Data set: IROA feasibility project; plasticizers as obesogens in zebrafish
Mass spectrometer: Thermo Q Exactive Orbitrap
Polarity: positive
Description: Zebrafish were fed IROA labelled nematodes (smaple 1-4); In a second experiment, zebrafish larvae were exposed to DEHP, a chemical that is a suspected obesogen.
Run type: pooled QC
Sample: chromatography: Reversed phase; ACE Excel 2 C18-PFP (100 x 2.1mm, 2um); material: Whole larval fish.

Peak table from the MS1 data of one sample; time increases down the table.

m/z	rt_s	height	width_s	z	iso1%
310.102	686	4.4e5	2	1	15
152.552	686	2.8e5	2	-	-
346.222	686	2.7e5	3	1	25
190.086	686	2.3e5	2	-	-
107.049	686	2.2e5	2	-	-
333.583	686	1.8e5	1	2	49
144.048	686	1.8e5	2	-	-
249.563	686	1.6e5	2	-	-
569.218	686	1.6e5	2	1	45
361.613	686	1.4e5	1	2	37
146.060	686	4.1e5	4	1	12
145.530	686	3.2e5	3	-	-
192.065	686	2.1e5	2	-	-
329.195	686	1.9e5	2	1	21
118.065	686	1.8e5	4	-	-
289.049	686	1.8e5	3	1	9
148.076	686	1.5e5	2	-	-
123.033	686	1.7e5	2	-	-
141.044	686	1.7e5	3	-	-
111.541	687	3.6e5	6	-	-
614.245	687	1.7e5	2	1	33
226.559	687	2.0e5	2	2	23
248.555	687	1.7e5	2	-	-
88.023	687	2.1e5	41	-	-
343.106	687	1.8e5	2	1	17
159.091	688	1.2e6	2	1	12
631.275	688	1.6e5	2	1	43
231.076	688	8.6e5	2	1	11
450.321	688	6.2e5	2	1	32
130.065	688	6.1e5	2	1	9
173.539	688	4.3e5	2	2	16
432.310	688	2.5e5	2	1	25
132.080	688	2.0e5	2	1	6
336.192	688	2.0e5	2	1	28
187.087	688	1.8e5	2	-	-
185.047	688	6.2e5	2	2	19
163.052	688	5.8e5	2	2	14
151.544	688	4.5e5	2	2	18
79.018	688	4.0e5	18	-	-
350.206	688	3.9e5	2	1	21
142.539	688	2.0e5	3	-	-
328.060	688	1.9e5	2	1	17
357.276	688	1.5e5	2	1	31
164.534	688	1.1e6	3	2	15
314.232	688	6.2e5	2	1	19
365.192	688	1.4e5	2	1	22
141.091	690	2.0e5	3	1	8
424.327	690	1.7e5	5	-	-
105.091	690	1.6e5	2	-	-
227.164	690	1.2e6	3	1	14
301.074	690	3.8e5	2	1	21
82.537	690	2.6e5	3	-	-
245.174	691	5.1e5	3	1	15
234.598	693	8.8e5	2	2	24
214.085	693	7.3e5	2	2	20
371.206	693	5.6e5	2	1	20
223.090	693	1.9e5	2	2	23
275.184	693	6.3e5	2	1	14
151.075	693	1.8e5	4	1	11
427.163	693	1.7e5	2	1	20
201.112	693	1.7e5	2	1	11
217.086	695	2.2e5	2	1	16
376.200	695	2.9e5	3	1	23
82.537	698	2.4e5	14	-	-
182.118	698	3.4e5	2	1	11
137.132	698	1.4e5	3	1	13
79.018	698	2.5e5	2	-	-
289.238	699	5.5e5	2	1	17
145.122	699	5.3e5	2	1	8
73.065	699	3.8e5	2	1	5
311.218	699	1.3e5	3	1	17
295.227	699	3.7e5	3	1	18
207.137	699	2.3e5	3	1	14
239.164	699	2.5e5	3	1	16
257.174	700	8.2e5	2	1	13
279.156	700	2.9e5	2	1	15
205.614	700	2.5e5	4	-	-
266.174	700	2.3e5	2	1	17
255.158	700	1.5e5	4	1	16
331.248	701	1.3e6	4	1	21
353.228	701	3.4e5	4	-	-
313.236	701	3.0e5	4	1	21
328.246	701	2.1e5	4	1	21
229.143	701	5.2e5	3	1	12
348.201	701	2.5e5	2	1	20
271.241	701	2.1e5	2	1	19
211.133	701	3.5e5	2	1	15
353.156	701	1.4e5	2	1	18
225.147	702	1.7e5	3	1	11
303.179	702	2.7e5	2	1	17
331.211	702	2.1e5	3	1	20
155.106	705	1.4e5	4	1	10
215.127	705	2.5e5	4	1	12
79.018	705	2.7e5	7	-	-
191.599	705	2.8e5	2	2	19
212.111	705	2.3e5	2	2	24
140.068	706	1.2e6	14	1	5
385.222	706	7.8e5	2	1	22
221.093	706	7.6e5	2	2	20
257.174	706	5.9e5	2	1	14
